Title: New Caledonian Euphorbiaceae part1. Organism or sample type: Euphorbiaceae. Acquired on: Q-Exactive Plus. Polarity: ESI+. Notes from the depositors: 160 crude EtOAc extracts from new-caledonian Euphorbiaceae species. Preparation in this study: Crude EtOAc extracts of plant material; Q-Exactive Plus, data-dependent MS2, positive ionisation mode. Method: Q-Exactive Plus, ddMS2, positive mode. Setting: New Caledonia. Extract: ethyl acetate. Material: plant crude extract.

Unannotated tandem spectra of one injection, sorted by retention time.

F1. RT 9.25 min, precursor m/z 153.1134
strong (>30%): 153.1133 112.0873 136.0869 95.0607
medium (5-30%): 111.0919 110.0717 111.0800 70.0658 109.0760 85.0763 59.0609 68.0500 71.0608 122.0713 97.0763 83.0608 126.1025 56.0501

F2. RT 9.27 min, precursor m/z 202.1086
strong (>30%): 161.0820
medium (5-30%): 120.0557 202.1087 179.0930
weak (<5%): 162.0860 121.0639 93.0450 79.0295 119.0604

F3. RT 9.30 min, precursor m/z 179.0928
strong (>30%): 137.0821
medium (5-30%): 95.0607 56.0138 179.0931 97.0400 63.9881 136.0867 110.0715 138.1026
weak (<5%): 68.0499 120.0557 161.0820 162.1023

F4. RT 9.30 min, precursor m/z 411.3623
strong (>30%): 411.3625 81.0703
medium (5-30%): 95.0859 69.0704 107.0856 157.1012 109.0651 135.1167 107.0494 57.0706 121.1013 71.0862 109.1013 62.0607 93.0700 145.1010 97.0647
weak (<5%): 105.0700

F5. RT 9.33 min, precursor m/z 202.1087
strong (>30%): 161.0820
medium (5-30%): 120.0558 202.1090 93.0451 179.0926 162.0863
weak (<5%): 121.0637 79.0296 134.0714

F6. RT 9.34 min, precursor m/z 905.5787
strong (>30%): 627.2810 567.2603
medium (5-30%): 626.2737 568.2638 595.2552 628.2847 493.2228 596.2578 63.9550
weak (<5%): 566.2488 507.2386 494.2294 554.2529 535.2357 553.2433

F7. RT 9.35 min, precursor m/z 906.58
strong (>30%): 627.2804 567.2602 628.2842 568.2634
medium (5-30%): 626.2740 595.2542 596.2594 629.2891 493.2218 569.2674 507.2391 494.2256
weak (<5%): 566.2488 535.2368 553.2477 508.2439 609.2689 554.2476

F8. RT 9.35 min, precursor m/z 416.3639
strong (>30%): 151.0753 150.0675 191.1065
medium (5-30%): 177.0909 416.3649 152.0793 57.0706
weak (<5%): 71.0861 163.0752 205.1225 149.0960 192.1099

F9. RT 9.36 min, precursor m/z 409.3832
strong (>30%): 95.0859 109.1015 123.1168 149.1323 81.0704 163.1479 121.1011 137.1322
medium (5-30%): 135.1168 107.0858 69.0703 191.1792 205.1948 231.2108 177.1636 83.0860 203.1799 93.0701

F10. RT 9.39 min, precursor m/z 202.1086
strong (>30%): 161.0822
medium (5-30%): 120.0558 202.1099 93.0450 179.0928
weak (<5%): 79.0295 162.0879 121.0634 119.0607

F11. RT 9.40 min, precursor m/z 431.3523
strong (>30%): 167.0702 165.0910 57.0705 71.0861
medium (5-30%): 151.0754 95.0859 69.0704 207.1022 165.0548 85.1016 81.0702 83.0860 189.0918 311.2944 166.0943 164.0832 97.1016 55.0548

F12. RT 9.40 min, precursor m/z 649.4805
strong (>30%): 468.3572 649.4789 204.1119
medium (5-30%): 469.3608 147.0418 257.1151 243.1001 271.1319 74.0970 200.0810 185.0564
weak (<5%): 285.1469 81.0316 205.1159 245.1142

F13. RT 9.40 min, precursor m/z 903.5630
strong (>30%): 538.2571 503.2445 537.2501 565.2449 521.2546
medium (5-30%): 547.2344 566.2482 504.2486 539.2614 607.2554 493.2639 466.2365 522.2601 465.2275 494.2661 625.2651 581.2746 451.2132

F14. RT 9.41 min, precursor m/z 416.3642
strong (>30%): 151.0753 150.0676
medium (5-30%): 191.1066 177.0908 152.0808 416.3643 57.0706
weak (<5%): 205.1215 192.1104 163.0757

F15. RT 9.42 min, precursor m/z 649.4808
strong (>30%): 468.3574 649.4788 204.1120 469.3606
medium (5-30%): 243.0990 147.0415 205.1157 81.0316 200.0809 257.1147 185.0571
weak (<5%): 93.0702 271.1299 397.2737 470.3639 412.2909 355.2238

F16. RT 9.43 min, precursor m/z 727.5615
strong (>30%): 101.0713 59.0611
medium (5-30%): 60.0451 64.0501
weak (<5%): 102.1282 101.1075 100.1126

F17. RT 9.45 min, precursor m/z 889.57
strong (>30%): 532.2427 560.2378 531.2399 533.2455 504.2485 516.2477 592.2634
medium (5-30%): 550.2536 559.2343 486.2397 515.2441 503.2436 549.2471 561.2411 485.2325 591.2601 610.2748 593.2670

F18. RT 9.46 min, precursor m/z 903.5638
strong (>30%): 538.2570 503.2443 537.2499 565.2446 521.2549
medium (5-30%): 547.2340 504.2481 539.2607 566.2479 493.2617 607.2542 522.2587 465.2289 466.2357 581.2760 494.2664 625.2648 548.2385

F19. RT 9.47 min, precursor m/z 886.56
strong (>30%): 531.2394 559.2340 503.2444 591.2604 515.2444
medium (5-30%): 549.2498 485.2339 547.2338 609.2706 521.2601 548.2404 475.2101 541.2233 459.2165 607.2554 513.2286 486.2031
weak (<5%): 502.2363

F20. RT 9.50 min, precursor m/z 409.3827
strong (>30%): 95.0860 109.1015 81.0703 137.1325 123.1169 83.0861 135.1170 149.1325
medium (5-30%): 69.0704 121.1013 107.0859 231.2108 163.1479 161.1328 147.1170 271.2415 191.1791 133.1012

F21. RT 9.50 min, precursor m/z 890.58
strong (>30%): 532.2428 533.2458 561.2404 560.2376 531.2394 516.2473 504.2484 593.2666 550.2522 517.2507 505.2512
medium (5-30%): 592.2634 486.2380 551.2569 534.2491 487.2460 559.2342 515.2415

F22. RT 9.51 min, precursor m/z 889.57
strong (>30%): 532.2425 531.2396 560.2372 516.2479 592.2635 504.2481
medium (5-30%): 533.2456 550.2530 559.2339 486.2393 515.2439 503.2438 485.2335 549.2474 561.2410 591.2596 610.2739 593.2667

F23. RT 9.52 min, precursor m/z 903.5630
strong (>30%): 538.2568 503.2444 565.2448 537.2501 521.2552
medium (5-30%): 547.2343 566.2480 504.2480 539.2615 493.2627 607.2538 465.2288 466.2352 522.2599 625.2662 581.2773 494.2666 548.2397

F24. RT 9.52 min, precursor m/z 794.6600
strong (>30%): 794.6562
weak (<5%): 509.3812 81.0705 563.3509 93.0704 330.3040 96.0203 289.6850 147.1170 121.1017

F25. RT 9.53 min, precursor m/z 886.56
strong (>30%): 531.2394 559.2340 503.2445 591.2603 515.2446
medium (5-30%): 549.2498 485.2339 547.2337 609.2704 521.2590 475.2105 548.2407 541.2236 459.2162
weak (<5%): 477.2251 486.2029 513.2288 550.2571

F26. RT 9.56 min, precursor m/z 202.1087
strong (>30%): 161.0823
medium (5-30%): 120.0558 202.1090 93.0452 179.0930 162.0879
weak (<5%): 121.0639 134.0716 79.0296

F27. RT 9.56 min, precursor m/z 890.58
strong (>30%): 532.2426 533.2458 561.2399 560.2369 504.2474 516.2473 531.2402 593.2673 505.2510 517.2516 550.2526
medium (5-30%): 592.2641 551.2572 486.2381 534.2485 487.2460 515.2415 559.2346

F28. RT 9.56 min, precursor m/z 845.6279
strong (>30%): 335.1619
medium (5-30%): 617.4186 336.1647 64.0496 618.4196

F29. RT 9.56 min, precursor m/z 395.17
strong (>30%): 98.0968 311.1172
medium (5-30%): 182.1539 81.0707 57.0707
weak (<5%): 159.1170 312.1195 99.1002 145.1012 147.1170 69.0705

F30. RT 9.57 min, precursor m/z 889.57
strong (>30%): 532.2420 531.2388 560.2366 516.2468 533.2450 592.2631
medium (5-30%): 504.2472 559.2333 550.2524 486.2389 503.2433 515.2432 561.2398 485.2326 549.2473 591.2593 551.2572 610.2719

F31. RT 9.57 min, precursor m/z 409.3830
strong (>30%): 95.0858 81.0703 137.1325 109.1013 83.0859 123.1168 69.0705
medium (5-30%): 135.1167 149.1324 107.0858 121.1014 147.1165 93.0702 57.0705 163.1481 133.1012 175.1479 67.0549

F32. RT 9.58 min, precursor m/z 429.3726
strong (>30%): 165.0909
medium (5-30%): 57.0706 163.1116 205.1220 177.0909 71.0861 191.1065 149.0959 164.0830 95.0859 85.1016 175.1117 219.1380 81.0703 166.0943
weak (<5%): 109.1014 187.1116 69.0705

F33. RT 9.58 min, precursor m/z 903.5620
strong (>30%): 538.2568 565.2445 537.2499 503.2444 521.2551
medium (5-30%): 547.2337 566.2484 504.2495 539.2609 607.2543 493.2629 465.2282 625.2656 548.2388 581.2775 466.2355 522.2596 494.2679

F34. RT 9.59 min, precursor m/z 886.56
strong (>30%): 531.2397 559.2344 503.2447 591.2606 515.2448
medium (5-30%): 549.2501 485.2342 609.2712 521.2603 475.2108 547.2338 548.2411 541.2239 459.2177 486.2039
weak (<5%): 513.2294 477.2252 550.2577

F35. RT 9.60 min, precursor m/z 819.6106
strong (>30%): 335.1613
medium (5-30%): 591.4014 336.1646 563.3698 592.4049

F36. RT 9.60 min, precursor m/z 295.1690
strong (>30%): 295.1696 188.1195 277.1588 225.1275 185.1323 267.1747 211.1113 207.1175
medium (5-30%): 173.0964 262.1351 197.0959 183.1162 143.0857 63.9150 249.1640 145.1012 107.0860 133.1013

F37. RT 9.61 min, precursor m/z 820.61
strong (>30%): 335.1615
medium (5-30%): 336.1647 591.4019 592.4055 563.3687 564.3746
weak (<5%): 225.1246

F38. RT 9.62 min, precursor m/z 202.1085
strong (>30%): 161.0822
medium (5-30%): 120.0558 202.1091 79.0296 162.0871 179.0927
weak (<5%): 93.0450 121.0640

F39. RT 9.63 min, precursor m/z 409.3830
strong (>30%): 95.0860 137.1325 81.0704 109.1016 135.1171
medium (5-30%): 123.1171 121.1012 107.0860 149.1322 133.1013 69.0705 141.0546 83.0861 161.1326 57.0706 163.1485 147.1174 93.0702

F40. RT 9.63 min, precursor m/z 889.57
strong (>30%): 532.2427 531.2396 560.2372 592.2633 516.2483
medium (5-30%): 504.2485 533.2466 550.2537 559.2351 515.2442 486.2405 503.2445 561.2419 549.2488 591.2591 485.2314 551.2579 610.2695

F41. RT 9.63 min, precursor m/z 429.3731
strong (>30%): 165.0909
medium (5-30%): 57.0705 163.1115 205.1221 164.0831 191.1066 71.0861 177.0909 149.0960 85.1016 95.0858 175.1114 166.0941
weak (<5%): 81.0703 69.0704 219.1377 109.1014

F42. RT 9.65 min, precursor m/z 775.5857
strong (>30%): 547.3762 319.1664 279.1747
medium (5-30%): 548.3807 575.4066 297.1853 133.1013 519.3418 209.1331 183.1175
weak (<5%): 576.4136 237.1278 81.0704 195.1171 69.0341

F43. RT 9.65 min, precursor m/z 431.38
strong (>30%): 165.0910 164.0832 166.0944
medium (5-30%): 57.0706 205.1225 71.0862 177.0911 206.1259
weak (<5%): 167.0704 163.1118 431.3840 191.1065 149.0961 95.0861 85.1018 178.0948

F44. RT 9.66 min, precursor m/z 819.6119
strong (>30%): 335.1616 591.4021
medium (5-30%): 563.3707 336.1651 592.4063
weak (<5%): 564.3740 201.1277 277.1596 225.1251

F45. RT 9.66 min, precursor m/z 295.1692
strong (>30%): 188.1196 295.1697 277.1583 225.1279 267.1733 211.1117 133.1012 79.0548 197.1324
medium (5-30%): 69.0704 145.1009 197.0962 249.1643 207.1165 262.1353 143.0855 173.0962 185.1324

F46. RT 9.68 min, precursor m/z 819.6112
strong (>30%): 335.1617 591.4023 336.1651
medium (5-30%): 592.4058 563.3702 564.3754
weak (<5%): 201.1277 225.1250 593.4080 277.1601 573.3905

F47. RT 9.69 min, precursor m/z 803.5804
strong (>30%): 803.5793 290.1486 147.0416
medium (5-30%): 291.1520 289.1420 452.3638
weak (<5%): 537.2840 351.1577 134.0344 536.4225

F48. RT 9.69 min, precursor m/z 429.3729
strong (>30%): 165.0910
medium (5-30%): 57.0706 205.1223 163.1116 71.0861 177.0910 191.1066 164.0831 149.0960 85.1016 95.0859 166.0944 175.1117
weak (<5%): 219.1376 81.0703 109.1013 69.0704

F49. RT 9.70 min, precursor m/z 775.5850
strong (>30%): 547.3758 319.1667
medium (5-30%): 279.1742 548.3799 575.4089 297.1856 519.3461 64.0479 320.1701 183.1167 237.1270
weak (<5%): 209.1326 147.0804 201.1277 137.0963 157.1014 280.1789 171.1173

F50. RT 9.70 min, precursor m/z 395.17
strong (>30%): 98.0968 311.1172
medium (5-30%): 182.1538 99.1003
weak (<5%): 312.1206 57.0705 95.0858 159.1166 145.1011 81.0703 69.0703 96.0811

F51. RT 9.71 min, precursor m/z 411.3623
strong (>30%): 411.3618 81.0704 95.0859 135.1168
medium (5-30%): 83.0860 161.0959 71.0861 121.1011 69.0705 97.0649 175.1118 109.1016 163.1484 57.0705 107.0857 97.1015 177.1635 85.1014

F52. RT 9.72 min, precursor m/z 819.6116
strong (>30%): 335.1616 591.4026
medium (5-30%): 563.3699 336.1661 592.4046 201.1269 564.3721 573.3914
weak (<5%): 225.1255 277.1581 317.1508 295.1703

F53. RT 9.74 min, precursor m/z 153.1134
strong (>30%): 153.1132 112.0873 136.0869 111.0919
medium (5-30%): 95.0608 110.0716 70.0657 111.0804 68.0501 97.0764 109.0763 85.0766 59.0611 122.0711 71.0608 135.0914 83.0606 137.1072

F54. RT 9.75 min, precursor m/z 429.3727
strong (>30%): 165.0909
medium (5-30%): 57.0705 71.0861 163.1116 164.0832 177.0909 205.1224 191.1067 149.0960 85.1017 311.2934 95.0861 81.0703 166.0945 175.1120 69.0705 219.1373
weak (<5%): 109.1015

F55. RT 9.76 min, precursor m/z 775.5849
strong (>30%): 547.3756 319.1665
medium (5-30%): 279.1735 548.3784 575.4102 64.0497 297.1856 64.0535 183.1168 237.1274 209.1322
weak (<5%): 119.0856 519.3414

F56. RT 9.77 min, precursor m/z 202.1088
strong (>30%): 161.0821
medium (5-30%): 120.0557 202.1089 179.0928 93.0451 162.0870
weak (<5%): 79.0295 134.0713 121.0638

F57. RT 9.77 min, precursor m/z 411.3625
strong (>30%): 83.0860 411.3619 81.0703 97.0651 69.0704 109.0650
medium (5-30%): 55.0549 57.0706 97.1014 71.0861 95.0859 157.1012 107.0494 109.1015 135.1167 107.0858
weak (<5%): 93.0702 85.1014

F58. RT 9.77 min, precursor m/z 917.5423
strong (>30%): 487.2127 589.2444 529.2231 501.2284
medium (5-30%): 561.2527 488.2153 473.1962 530.2286 590.2468 502.2302 474.2046 517.2213 615.2581 562.2502 545.2171 533.2217
weak (<5%): 506.2300 475.2076

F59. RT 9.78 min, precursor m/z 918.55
strong (>30%): 487.2130 589.2452 488.2156 529.2230 501.2293 590.2490 530.2261
medium (5-30%): 502.2324 561.2534 474.2011 473.1917 562.2590 475.2085 489.2177 531.2312 517.2228 503.2387 557.2155

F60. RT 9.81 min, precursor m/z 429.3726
strong (>30%): 165.0909
medium (5-30%): 57.0706 164.0830 191.1067 71.0861 163.1115 205.1228 177.0905 311.2945 149.0958 166.0942 69.0704 85.1015 175.1116 95.0856
weak (<5%): 81.0703 109.1014
